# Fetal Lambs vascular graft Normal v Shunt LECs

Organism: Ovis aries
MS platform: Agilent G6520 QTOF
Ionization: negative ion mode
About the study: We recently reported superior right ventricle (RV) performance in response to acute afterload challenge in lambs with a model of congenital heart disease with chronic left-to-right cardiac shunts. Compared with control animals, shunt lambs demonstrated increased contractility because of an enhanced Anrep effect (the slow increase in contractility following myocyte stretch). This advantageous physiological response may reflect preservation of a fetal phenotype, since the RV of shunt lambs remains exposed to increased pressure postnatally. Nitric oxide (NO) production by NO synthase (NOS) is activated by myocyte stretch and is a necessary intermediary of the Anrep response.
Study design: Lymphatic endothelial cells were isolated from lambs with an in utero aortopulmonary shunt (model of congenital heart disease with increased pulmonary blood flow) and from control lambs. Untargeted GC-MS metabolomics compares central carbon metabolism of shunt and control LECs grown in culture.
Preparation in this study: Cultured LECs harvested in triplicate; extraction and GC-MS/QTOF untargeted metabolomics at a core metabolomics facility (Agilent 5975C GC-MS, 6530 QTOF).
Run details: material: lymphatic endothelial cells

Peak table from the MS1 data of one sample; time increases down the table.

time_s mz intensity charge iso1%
1210 192.892 1.5e3 - -
1212 194.939 1.7e3 - -
1213 235.009 3.1e3 - -
1214 196.913 2.2e3 - -
1219 244.904 1.4e3 - -
1221 272.868 1.4e3 - -
1222 158.943 1.4e3 - -
1224 214.935 1.6e3 - -
1224 310.874 1.4e3 - -
1227 194.883 1.6e3 - -
1229 173.958 1.4e3 - -
1230 412.819 1.5e3 - -
1232 438.849 1.5e3 - -
1233 194.938 2.0e3 - -
1234 192.892 1.7e3 - -
1234 416.814 1.5e3 - -
1236 482.958 3.5e3 1 15
1236 158.939 1.3e3 - -
1237 192.993 1.9e3 - -
1237 193.025 1.5e3 - -
1237 310.878 1.5e3 - -
1238 504.937 1.6e3 - -
1242 220.893 2.5e3 - -
1242 414.811 1.8e3 - -
1243 216.924 1.8e3 - -
1243 194.880 1.7e3 - -
1244 158.934 1.5e3 - -
1246 156.949 1.5e3 - -
1247 426.021 3.8e3 1 20
1247 549.949 3.4e3 - -
1248 543.943 3.6e3 1 21
1248 565.925 2.8e3 - -
1249 134.046 1.5e3 - -
1249 625.944 1.4e3 - -
1250 346.055 2.5e3 - -
1254 193.026 1.6e3 - -
1257 220.894 2.6e3 - -
1259 235.012 2.7e3 - -
1263 412.821 1.6e3 - -
1263 248.971 1.4e3 - -
1264 194.941 1.8e3 - -
1264 414.814 1.7e3 - -
1268 194.881 2.0e3 - -
1269 256.898 2.0e3 - -
1269 176.980 1.3e3 - -
1275 256.896 2.4e3 - -
1278 414.820 1.4e3 - -
1279 194.939 2.7e3 - -
1279 412.828 1.3e3 - -
1280 210.915 1.4e3 - -
1281 244.905 1.3e3 - -
1283 310.880 1.5e3 - -
1287 192.888 1.9e3 - -
1291 220.894 2.0e3 - -
1292 258.911 1.4e3 - -
1292 193.026 1.3e3 - -
1298 232.921 2.3e3 - -
1298 196.878 1.4e3 - -
1299 521.981 2.4e3 - -
1301 192.892 1.8e3 - -
1309 176.045 1.4e3 - -
1310 410.849 1.4e3 - -
1311 414.809 1.5e3 - -
1312 278.942 1.3e3 - -
1313 194.939 2.7e3 - -
1316 192.888 1.7e3 - -
1321 232.920 2.4e3 - -
1322 242.966 2.9e3 - -
1322 412.828 1.4e3 - -
1324 210.914 1.4e3 - -
1325 207.067 3.5e3 - -
1326 193.028 1.7e3 - -
1326 706.993 1.5e3 - -
1326 196.877 1.3e3 - -
1328 192.993 2.4e3 - -
1331 122.967 4.2e3 - -
1336 412.836 1.4e3 - -
1338 256.898 2.0e3 - -
1343 220.896 1.7e3 - -
1345 196.879 1.9e3 - -
1346 292.891 1.4e3 - -
1348 276.945 1.6e3 - -
1348 414.817 1.5e3 1 24
1348 438.850 1.5e3 1 38
1348 201.023 1.4e3 - -
1350 235.002 2.6e3 - -
1354 1040.036 1.6e3 - -
1354 193.027 1.6e3 - -
1354 122.032 1.5e3 - -
1355 143.107 1.4e3 - -
1356 220.896 1.6e3 - -
1357 235.016 2.5e3 - -
1357 156.950 2.4e3 - -
1358 176.930 1.7e3 - -
1359 258.918 1.8e3 - -
1359 412.826 1.3e3 - -
1361 256.898 2.2e3 - -
1362 194.939 3.6e3 - -
1363 292.889 1.6e3 - -
1365 192.888 2.5e3 - -
1365 412.835 1.4e3 - -
1365 310.885 1.3e3 - -
1366 220.890 1.4e3 - -
1366 196.882 1.4e3 - -
1367 279.232 3.5e3 1 26
1367 194.879 2.5e3 - -
1367 192.993 1.9e3 - -
1367 116.072 1.6e3 - -
1367 193.026 1.5e3 - -
1369 408.859 1.5e3 - -
1371 210.914 1.5e3 - -
1372 216.923 1.9e3 - -
1372 414.818 1.4e3 - -
1379 176.982 1.5e3 - -
1380 173.957 2.3e3 - -
1380 436.855 1.8e3 - -
1381 235.016 2.3e3 - -
1381 155.946 1.9e3 - -
1382 408.857 1.8e3 - -
1383 252.904 1.7e3 - -
1384 216.924 1.7e3 - -
1384 412.832 1.6e3 - -
1385 116.962 4.1e3 - -
1385 605.997 1.9e3 - -
1385 258.915 1.8e3 - -
1386 996.009 3.0e3 1 21
1386 254.900 2.7e3 - -
1386 410.846 1.7e3 - -
1387 217.002 3.5e3 - -
1387 807.989 1.3e3 - -
1388 983.995 2.7e3 - -
1388 1040.039 1.9e3 - -
1388 706.995 1.8e3 1 19
1391 244.964 2.0e3 - -
1391 278.940 1.3e3 - -
1392 179.013 4.3e3 - -
1392 176.930 1.7e3 - -
1394 292.891 2.0e3 - -
1394 276.943 1.6e3 - -
1394 336.894 1.5e3 - -
1396 1030.011 3.6e3 - -
1396 908.051 2.2e3 - -
1396 438.853 1.8e3 - -
1396 780.027 1.7e3 - -
1396 416.815 1.5e3 - -
1396 223.021 1.4e3 - -
1397 410.851 1.7e3 - -
1397 691.974 1.4e3 - -
1400 156.949 2.5e3 - -
1401 98.952 1.7e3 - -
1409 204.912 3.3e3 - -
1409 141.017 1.6e3 - -
1409 438.851 1.6e3 1 29
1409 410.849 1.3e3 - -
1410 436.858 1.6e3 - -
1410 276.943 1.4e3 - -
1411 192.888 1.7e3 - -
1412 256.898 2.1e3 - -
1412 252.905 1.3e3 - -
1414 706.993 1.6e3 1 22
1414 278.942 1.5e3 - -
1418 218.922 1.4e3 - -
1419 176.980 1.5e3 - -
1421 192.892 1.9e3 - -
1424 233.042 1.4e3 - -
1427 256.900 2.1e3 - -
1428 138.942 2.9e3 - -
1428 410.851 1.8e3 - -
1428 170.833 1.5e3 - -
1431 235.019 2.2e3 - -
1431 440.854 1.3e3 - -
1432 254.901 2.7e3 1 14
1432 196.883 1.6e3 - -
1433 120.038 2.1e3 - -
1433 254.955 1.4e3 - -
1435 176.930 2.0e3 - -
1436 172.830 1.5e3 - -
1436 223.022 1.4e3 - -
1438 170.832 1.6e3 - -
1438 412.831 1.6e3 - -
1438 176.982 1.5e3 - -
1439 192.993 1.7e3 - -
1440 235.002 2.4e3 - -
1440 258.918 2.1e3 - -
1440 252.902 1.6e3 - -
1440 414.818 1.5e3 - -
1443 276.945 1.5e3 - -
1445 210.915 1.5e3 - -
1446 194.881 2.3e3 - -
1449 282.251 1.3e3 - -
1449 414.823 1.3e3 - -
1451 192.889 2.1e3 - -
1451 436.857 1.7e3 1 28
1452 352.852 1.4e3 - -
1455 254.900 2.7e3 - -
1455 235.019 2.0e3 - -
1455 252.902 1.4e3 - -
1459 174.953 3.6e3 - -
1459 196.879 1.6e3 - -
1459 412.830 1.5e3 - -
1465 438.853 1.9e3 - -
1466 276.947 1.4e3 - -
1466 414.821 1.4e3 - -
1468 252.904 1.8e3 - -
1471 258.919 2.4e3 - -
1472 440.849 1.3e3 - -
1473 706.993 1.7e3 - -
1474 276.944 1.8e3 - -
1474 196.883 1.6e3 - -
1475 234.922 1.8e3 - -
1476 310.896 1.7e3 - -
1482 254.901 2.8e3 - -
1486 207.068 3.9e3 - -
1486 352.852 1.4e3 - -
1488 193.026 1.4e3 - -
1489 192.994 1.6e3 - -
1489 408.860 1.6e3 - -
1491 233.923 1.3e3 - -
1493 278.941 1.4e3 - -
1494 412.832 1.4e3 - -
1495 223.021 1.6e3 - -
1495 780.026 1.6e3 - -
1496 234.921 1.6e3 - -
1497 235.019 2.1e3 - -
1498 233.042 1.4e3 - -
1504 242.966 3.0e3 - -
1505 396.854 1.4e3 - -
1507 282.251 1.5e3 - -
1509 193.014 1.7e3 - -
1509 1010.023 1.3e3 - -
1513 244.964 2.0e3 - -
1514 216.923 2.0e3 - -
1515 176.980 1.4e3 - -
1520 396.860 1.5e3 - -
1520 233.039 1.4e3 - -
1530 193.013 1.7e3 - -
1530 410.852 1.7e3 - -
1530 440.853 1.4e3 - -
1530 171.136 1.3e3 - -
1532 196.878 1.8e3 - -
1532 176.045 1.3e3 - -
1533 194.880 2.6e3 - -
1533 414.824 1.4e3 - -
1533 294.894 1.3e3 - -
1535 436.857 1.8e3 - -
1536 408.860 1.4e3 - -
1539 256.899 2.0e3 - -
1541 235.024 2.3e3 - -
1544 234.922 1.9e3 - -
1546 179.014 3.7e3 - -
1549 233.041 1.4e3 - -
1550 310.899 1.8e3 - -
1551 192.889 2.0e3 - -
1555 881.024 2.2e3 - -
1556 192.992 1.8e3 - -
1559 244.967 1.7e3 - -
1560 408.855 1.4e3 - -
1560 233.038 1.3e3 - -
1564 352.853 1.6e3 - -
1565 186.975 1.6e3 - -
1565 223.022 1.3e3 - -
1567 207.066 4.1e3 - -
1567 412.831 1.6e3 - -
1568 248.971 1.5e3 - -
1568 294.892 1.4e3 - -
1570 336.897 3.2e3 - -
1571 233.924 1.7e3 - -
1575 310.899 2.1e3 - -
1575 605.997 1.8e3 - -
1577 193.031 1.4e3 - -
1578 258.919 2.4e3 1 24
1579 370.871 1.3e3 - -
1580 396.858 1.7e3 1 34
1581 440.857 1.5e3 - -
1581 256.901 1.4e3 - -
1582 235.018 1.9e3 - -
1587 412.836 1.5e3 - -
1591 216.923 1.9e3 - -
1591 436.854 1.5e3 - -
1592 186.976 1.6e3 - -
1592 352.856 1.3e3 - -
1593 252.903 1.5e3 - -
1594 134.973 1.5e3 - -
1594 176.980 1.3e3 - -
1595 210.916 1.3e3 - -
1597 173.957 3.7e3 - -
1597 235.013 2.3e3 - -
1598 186.973 1.6e3 - -
1599 292.891 4.8e3 - -
1599 156.949 3.2e3 - -
1599 358.879 1.6e3 - -
1600 155.947 3.0e3 - -
1600 258.917 1.8e3 - -
1600 192.889 1.7e3 - -
1600 192.993 1.7e3 - -
1600 210.919 1.3e3 - -
1601 176.929 2.6e3 - -
1601 196.878 1.3e3 - -
1602 98.952 2.1e3 - -
1605 192.892 1.5e3 - -
1609 258.916 1.4e3 - -
1610 256.898 1.4e3 - -
1611 192.888 1.7e3 - -
1611 407.278 1.4e3 - -
1613 380.974 1.5e3 - -
1614 235.181 3.1e3 - -
1614 410.853 1.6e3 - -
1615 199.170 3.3e3 - -
1618 143.106 1.5e3 - -
1620 433.294 3.3e3 - -
1621 311.167 2.8e3 - -
1621 235.023 2.2e3 - -
1623 325.184 1.4e3 - -
1636 165.019 3.1e3 - -
1639 280.979 1.3e3 - -
1641 300.990 1.9e3 - -
1646 253.023 1.4e3 - -
1649 310.898 1.4e3 - -
1650 438.854 1.4e3 - -
1653 276.946 1.5e3 - -
1654 408.858 1.5e3 - -
1657 436.858 1.5e3 - -
1663 165.017 2.2e3 - -
1663 247.055 1.4e3 - -
1667 194.883 2.2e3 - -
1669 193.023 1.8e3 - -
1673 254.903 2.2e3 - -
1673 216.922 1.4e3 - -
1674 235.023 2.6e3 - -
1675 196.877 1.4e3 - -
1677 192.884 1.8e3 - -
1680 278.943 1.3e3 - -
1681 156.947 1.9e3 - -
1688 196.878 1.4e3 - -
1691 193.026 1.7e3 - -
1693 192.884 1.6e3 - -
1693 408.860 1.4e3 - -
1695 194.883 2.0e3 - -
1695 174.957 1.4e3 - -
1700 216.924 1.7e3 - -
1706 121.033 1.7e3 - -
1707 192.993 1.4e3 - -
1709 174.954 1.4e3 - -
1711 235.022 2.0e3 - -
1711 304.986 1.4e3 - -
1714 254.901 1.9e3 - -
1717 192.883 2.0e3 - -
1718 325.182 1.5e3 - -
1720 233.047 2.1e3 - -
1720 121.033 1.8e3 - -
1720 256.899 1.7e3 - -
1720 196.878 1.6e3 - -
1721 256.900 1.3e3 - -
1724 282.254 1.5e3 - -
1724 325.186 1.3e3 - -
1727 302.991 1.3e3 - -
1732 196.877 1.7e3 - -
1732 408.860 1.3e3 - -
1733 156.951 1.8e3 - -
1735 305.218 1.8e3 - -
1735 278.944 1.4e3 - -
1736 176.045 2.2e3 - -
1737 997.013 1.3e3 - -
1738 254.904 1.8e3 - -
1741 235.002 2.6e3 - -
1743 302.988 2.0e3 - -
1744 193.026 2.0e3 - -
1749 438.854 1.5e3 - -
1749 121.036 1.5e3 - -
1751 436.858 1.4e3 - -
1752 193.029 2.0e3 - -
1753 304.986 1.4e3 - -
1755 196.877 1.6e3 - -
1755 284.267 1.4e3 - -
1757 252.903 1.6e3 - -
1757 170.833 1.3e3 - -
1761 410.853 1.8e3 - -
1762 282.252 2.0e3 - -
1765 235.018 2.7e3 - -
1765 227.201 1.9e3 - -
1771 194.938 2.0e3 - -
1773 193.025 2.2e3 - -
1773 254.900 2.0e3 - -
1780 252.901 1.5e3 - -
1780 997.014 1.4e3 - -
1781 311.171 1.8e3 1 25
1782 199.171 1.7e3 - -
1784 247.058 2.0e3 - -
1785 235.003 2.6e3 - -
1787 116.072 1.5e3 - -
1788 235.033 2.1e3 - -
1788 445.194 1.3e3 - -
1792 247.058 1.7e3 - -
1792 256.900 1.4e3 - -
1798 325.184 1.8e3 - -
1798 978.977 1.5e3 - -
1800 408.861 1.5e3 - -
1802 176.045 2.2e3 - -
1805 284.267 1.3e3 - -
1807 252.903 1.8e3 - -
